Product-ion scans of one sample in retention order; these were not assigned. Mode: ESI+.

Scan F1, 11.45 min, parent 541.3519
mz_values = [203.1396, 215.9388, 217.0855, 234.0896, 235.0942, 252.2704, 264.2694, 375.7924, 390.3234, 401.7385, 418.2388, 503.4114, 525.4006, 538.2866, 538.3194, 538.3640, 538.4137, 538.9037, 539.2984, 539.3671, 539.4252, 541.3513]
intensity_values = [1, 1, 1, 6, 3, 2, 2, 1, 1, 1, 1, 1, 1, 2, 3, 2, 3, 2, 2, 7, 3, 100]

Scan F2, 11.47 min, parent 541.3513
mz_values = [125.0958, 152.0459, 175.0759, 184.0700, 191.0974, 220.1074, 233.0824, 234.0879, 235.0946, 328.0205, 329.2352, 485.2823, 503.3675, 525.4711, 533.8969, 538.3267, 538.4117, 538.4479, 539.1932, 539.2780, 539.3789, 541.3500]
intensity_values = [2, 1, 1, 1, 2, 1, 1, 20, 5, 1, 2, 3, 2, 1, 2, 2, 2, 2, 1, 3, 4, 100]

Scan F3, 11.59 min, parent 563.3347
mz_values = [104.1066, 149.0446, 167.1141, 182.0613, 211.1425, 250.2497, 257.0784, 259.2180, 350.3500, 364.1343, 415.1899, 518.3033, 559.6668, 560.2728, 560.4071, 560.4742, 560.5296, 561.3246, 561.3713, 561.4122, 561.4916, 563.3355]
intensity_values = [2, 2, 1, 2, 1, 3, 2, 2, 2, 2, 1, 1, 2, 2, 6, 4, 1, 2, 2, 8, 10, 100]

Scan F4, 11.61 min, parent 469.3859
mz_values = [120.0574, 120.0834, 135.1232, 155.9974, 187.1183, 192.1758, 205.0251, 207.1033, 242.1254, 254.9488, 258.0028, 267.1107, 326.2960, 339.1658, 354.3409, 435.3993, 452.4187, 466.4202, 466.5322, 467.1861, 467.3723, 469.3883]
intensity_values = [3, 2, 3, 4, 3, 3, 3, 3, 3, 2, 3, 4, 2, 4, 3, 3, 2, 6, 10, 3, 3, 100]

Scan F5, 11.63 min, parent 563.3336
mz_values = [145.0851, 163.1479, 199.0793, 224.1720, 236.9905, 243.2075, 247.2043, 251.2342, 254.2897, 265.2644, 308.2663, 441.3404, 499.4739, 523.3704, 543.4820, 555.9241, 560.3961, 560.4856, 561.3333, 561.4136, 561.4824, 563.3366]
intensity_values = [3, 2, 2, 2, 3, 3, 2, 2, 2, 2, 2, 2, 2, 2, 4, 2, 5, 8, 3, 12, 12, 100]

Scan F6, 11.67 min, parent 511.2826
mz_values = [85.0282, 138.0548, 139.0762, 142.9376, 148.1121, 160.9506, 174.1058, 179.1479, 187.1417, 189.1638, 251.1311, 257.2333, 267.2754, 282.2780, 297.2583, 327.2033, 342.3112, 366.2870, 422.8159, 508.5527, 509.3805, 511.2827]
intensity_values = [5, 4, 5, 100, 4, 5, 5, 4, 4, 4, 4, 4, 4, 4, 4, 4, 5, 4, 6, 7, 6, 26]

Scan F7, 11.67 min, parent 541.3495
mz_values = [105.0676, 111.9124, 147.0837, 149.1318, 163.1310, 167.0722, 201.0917, 221.1161, 234.0905, 235.0868, 242.2515, 251.2151, 262.1504, 264.1257, 283.2793, 443.8432, 503.4193, 538.2602, 538.3447, 539.4017, 539.4865, 541.3500]
intensity_values = [6, 7, 7, 13, 7, 8, 10, 7, 21, 10, 7, 8, 7, 6, 9, 7, 8, 8, 9, 35, 9, 100]

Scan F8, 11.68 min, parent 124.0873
mz_values = [78.0365, 124.0877]
intensity_values = [4, 100]

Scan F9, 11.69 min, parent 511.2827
mz_values = [129.0924, 142.9403, 144.9350, 160.9503, 184.0877, 193.1926, 212.1694, 249.2272, 270.2473, 282.2756, 305.2429, 347.2613, 451.3210, 458.3451, 481.4171, 491.3692, 508.3721, 508.4828, 508.5815, 509.4109, 509.5837, 511.2801]
intensity_values = [3, 100, 5, 7, 3, 3, 3, 3, 3, 5, 3, 3, 3, 3, 3, 5, 7, 3, 11, 5, 4, 21]

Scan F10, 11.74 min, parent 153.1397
mz_values = [110.0719, 153.1400]
intensity_values = [8, 100]

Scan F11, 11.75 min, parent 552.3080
mz_values = [99.0778, 118.0703, 133.1020, 135.1162, 142.9386, 160.9496, 213.1605, 217.1880, 231.1328, 257.2222, 265.1921, 314.2337, 369.2909, 511.2800, 512.2864, 530.3069, 534.4332, 549.3096, 549.3818, 549.4360, 550.3937, 550.7182]
intensity_values = [5, 5, 8, 7, 100, 7, 5, 5, 4, 5, 6, 5, 5, 61, 15, 6, 8, 9, 5, 6, 5, 6]

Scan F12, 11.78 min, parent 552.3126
mz_values = [133.0976, 142.9393, 223.0971, 224.1765, 225.0392, 255.2862, 259.2448, 277.1784, 282.3155, 295.2125, 353.2109, 367.2156, 473.4474, 511.2828, 512.2855, 513.2789, 526.9422, 529.2900, 533.4540, 549.3870, 550.5099, 550.6277]
intensity_values = [5, 100, 6, 5, 5, 6, 5, 5, 14, 5, 6, 5, 6, 63, 15, 6, 5, 27, 6, 8, 5, 8]

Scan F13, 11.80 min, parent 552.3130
mz_values = [131.0849, 136.0226, 142.9398, 173.0987, 205.1087, 241.1315, 264.2690, 309.2858, 314.9609, 371.0981, 380.4000, 497.3309, 511.2914, 512.2839, 513.3016, 516.4780, 529.2951, 533.4429, 549.3921, 550.4348, 550.6235, 552.3185]
intensity_values = [6, 7, 100, 9, 6, 5, 10, 8, 5, 11, 6, 8, 41, 30, 7, 6, 15, 8, 6, 5, 10, 6]

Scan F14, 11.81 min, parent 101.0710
mz_values = [98.0063, 101.0700]
intensity_values = [5, 100]

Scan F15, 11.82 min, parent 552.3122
mz_values = [142.9392, 144.9375, 149.1023, 160.9487, 223.0634, 225.0884, 231.1443, 252.2640, 378.4236, 440.1990, 444.2987, 445.3301, 457.4310, 511.2839, 512.2781, 513.2969, 529.2980, 530.2947, 536.4833, 550.4384, 550.6224, 552.3166]
intensity_values = [100, 5, 6, 20, 5, 5, 7, 5, 7, 6, 7, 6, 7, 49, 17, 10, 18, 9, 7, 7, 12, 6]

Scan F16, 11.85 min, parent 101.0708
mz_values = [98.0052, 101.0718]
intensity_values = [13, 100]

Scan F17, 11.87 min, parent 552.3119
mz_values = [87.0540, 121.1019, 137.1291, 139.0831, 142.9398, 229.1078, 233.1914, 463.3814, 464.3885, 487.3518, 511.2827, 512.2737, 513.2861, 514.2914, 529.2995, 539.4974, 549.3102, 549.3579, 549.4086, 549.4553, 549.5034, 550.4173]
intensity_values = [23, 6, 7, 6, 100, 8, 6, 20, 9, 7, 96, 9, 8, 6, 14, 7, 6, 7, 10, 7, 12, 6]

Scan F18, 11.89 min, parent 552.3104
mz_values = [82.9455, 95.0791, 138.0609, 142.9396, 144.9416, 160.9473, 242.1645, 282.2883, 369.3655, 463.3763, 464.3871, 485.3637, 511.2238, 511.2862, 512.2806, 513.2829, 529.2981, 530.2995, 534.4653, 549.4286, 549.4843, 550.6402]
intensity_values = [4, 4, 5, 100, 5, 11, 4, 4, 5, 13, 6, 6, 7, 72, 13, 12, 7, 8, 5, 7, 6, 4]

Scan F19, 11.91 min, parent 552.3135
mz_values = [97.0999, 139.0768, 139.1547, 142.9397, 149.0944, 163.1505, 279.2290, 282.2911, 446.3736, 463.3751, 469.4116, 511.2847, 512.2872, 533.4549, 549.3298, 549.4229, 549.4421, 549.4876, 550.2236, 550.4185, 550.5378, 550.6238]
intensity_values = [5, 12, 5, 100, 5, 5, 5, 5, 9, 43, 6, 53, 15, 6, 5, 6, 7, 6, 5, 5, 6, 10]

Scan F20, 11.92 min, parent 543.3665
mz_values = [142.9461, 154.0881, 163.1485, 167.0708, 176.0784, 190.1346, 191.1031, 191.1883, 234.0941, 235.0978, 275.1023, 290.1866, 300.2982, 345.2794, 442.3983, 447.2971, 455.3594, 457.3620, 459.4271, 526.4509, 541.3863, 543.3658]
intensity_values = [8, 5, 6, 10, 5, 6, 11, 7, 7, 6, 6, 9, 8, 5, 7, 6, 5, 5, 5, 9, 58, 100]

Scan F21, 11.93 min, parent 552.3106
mz_values = [87.0498, 90.0641, 111.1131, 117.9074, 142.9403, 160.9465, 165.1704, 167.1878, 231.0510, 263.2745, 320.2766, 389.7498, 396.3587, 432.2693, 463.3765, 487.4206, 511.2834, 512.2811, 529.3024, 549.4247, 550.2512, 550.5388]
intensity_values = [5, 4, 4, 4, 100, 5, 4, 4, 5, 4, 4, 4, 4, 4, 4, 4, 42, 21, 16, 7, 4, 4]

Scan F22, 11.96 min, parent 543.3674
mz_values = [118.9844, 145.1010, 151.0700, 164.0992, 178.0296, 178.0676, 192.9460, 219.1038, 262.1278, 287.2016, 290.1758, 362.2853, 385.3469, 405.3919, 416.3489, 424.2375, 457.3054, 471.4290, 526.8544, 540.4024, 541.3878, 543.3654]
intensity_values = [3, 3, 3, 3, 3, 3, 3, 5, 3, 3, 4, 3, 3, 3, 4, 3, 3, 3, 3, 4, 43, 100]

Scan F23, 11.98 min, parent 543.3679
mz_values = [109.0864, 119.0861, 138.0641, 153.0891, 165.1672, 206.1029, 219.1039, 234.0878, 235.0994, 251.2037, 304.2511, 313.6937, 401.2892, 441.3698, 474.1946, 515.1906, 526.4622, 540.3758, 541.2779, 541.3883, 541.4600, 543.3705]
intensity_values = [3, 3, 5, 3, 3, 4, 5, 4, 3, 4, 3, 3, 3, 4, 4, 4, 4, 5, 4, 43, 5, 100]

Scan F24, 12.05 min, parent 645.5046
mz_values = [144.0741, 193.0996, 195.9220, 200.0874, 203.1823, 231.9466, 233.9282, 235.9388, 236.9546, 238.9410, 256.9568, 279.2291, 288.2730, 425.2835, 523.2334, 627.5008, 628.5331, 642.4736, 643.3845, 643.4278, 643.4893, 645.5024]
intensity_values = [7, 8, 7, 6, 8, 14, 6, 7, 14, 10, 14, 6, 7, 6, 7, 6, 8, 34, 17, 14, 89, 100]

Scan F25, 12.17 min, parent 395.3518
mz_values = [91.0544, 106.0695, 111.1184, 151.0982, 192.1298, 206.1559, 212.1245, 265.1043, 294.1592, 352.2922, 362.1785, 375.1570, 392.3946, 393.2099, 393.2712, 395.3510]
intensity_values = [9, 10, 9, 7, 6, 7, 8, 5, 5, 8, 7, 7, 8, 7, 13, 100]

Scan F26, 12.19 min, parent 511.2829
mz_values = [86.0548, 97.1005, 142.9378, 144.9356, 160.9522, 177.0366, 179.1088, 236.1016, 277.2225, 308.8103, 319.2676, 433.2822, 434.2928, 459.3503, 508.4862, 508.5471, 508.5730, 509.3116, 509.3817, 509.4434, 509.5176, 511.2865]
intensity_values = [5, 5, 100, 6, 13, 6, 7, 5, 7, 6, 18, 7, 9, 9, 6, 9, 11, 9, 7, 10, 7, 33]

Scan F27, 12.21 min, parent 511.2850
mz_values = [131.0835, 136.1082, 142.9394, 149.1285, 160.9469, 161.1355, 206.1942, 231.1838, 235.1839, 240.0885, 300.2885, 320.2692, 367.1712, 389.3456, 446.7839, 493.4588, 508.2950, 508.3458, 508.5458, 508.5760, 509.4030, 511.2830]
intensity_values = [9, 9, 100, 9, 18, 9, 14, 10, 9, 12, 26, 15, 12, 14, 11, 16, 10, 12, 18, 22, 12, 45]

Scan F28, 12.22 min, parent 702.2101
mz_values = [184.0732, 207.0347, 223.0695, 225.0450, 267.0070, 268.9808, 285.0093, 297.0764, 299.0634, 355.0702, 356.0657, 359.0346, 371.1027, 372.1087, 373.1034, 429.0896, 430.0970, 445.1124, 446.1177, 519.1354, 699.5057, 700.5336]
intensity_values = [74, 16, 39, 38, 19, 15, 27, 22, 31, 55, 21, 22, 100, 41, 25, 16, 15, 29, 21, 15, 23, 23]

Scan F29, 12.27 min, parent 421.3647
mz_values = [85.0993, 93.0679, 113.0955, 143.1057, 148.9931, 251.0964, 333.3267, 349.3260, 367.1818, 370.2503, 395.3049, 401.0142, 403.3043, 403.3482, 405.3737, 419.2679, 421.3643]
intensity_values = [5, 6, 6, 7, 5, 4, 5, 4, 4, 4, 10, 6, 5, 6, 5, 4, 100]

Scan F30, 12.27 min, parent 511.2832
mz_values = [110.1062, 142.9391, 144.9355, 160.9504, 201.0857, 252.2755, 256.2636, 270.2799, 282.2838, 283.2780, 300.2650, 300.2910, 319.2730, 327.2170, 491.4511, 508.4037, 508.5411, 508.5798, 509.3219, 509.3662, 509.5457, 511.2905]
intensity_values = [4, 100, 6, 10, 7, 9, 5, 6, 7, 5, 7, 10, 5, 4, 4, 4, 8, 7, 7, 7, 5, 21]

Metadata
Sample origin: Mus musculus
Instrument: maXis
Preparation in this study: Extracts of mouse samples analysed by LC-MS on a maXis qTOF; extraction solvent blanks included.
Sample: model: MUP-uPA; genotype: Rag1 knockout
Study: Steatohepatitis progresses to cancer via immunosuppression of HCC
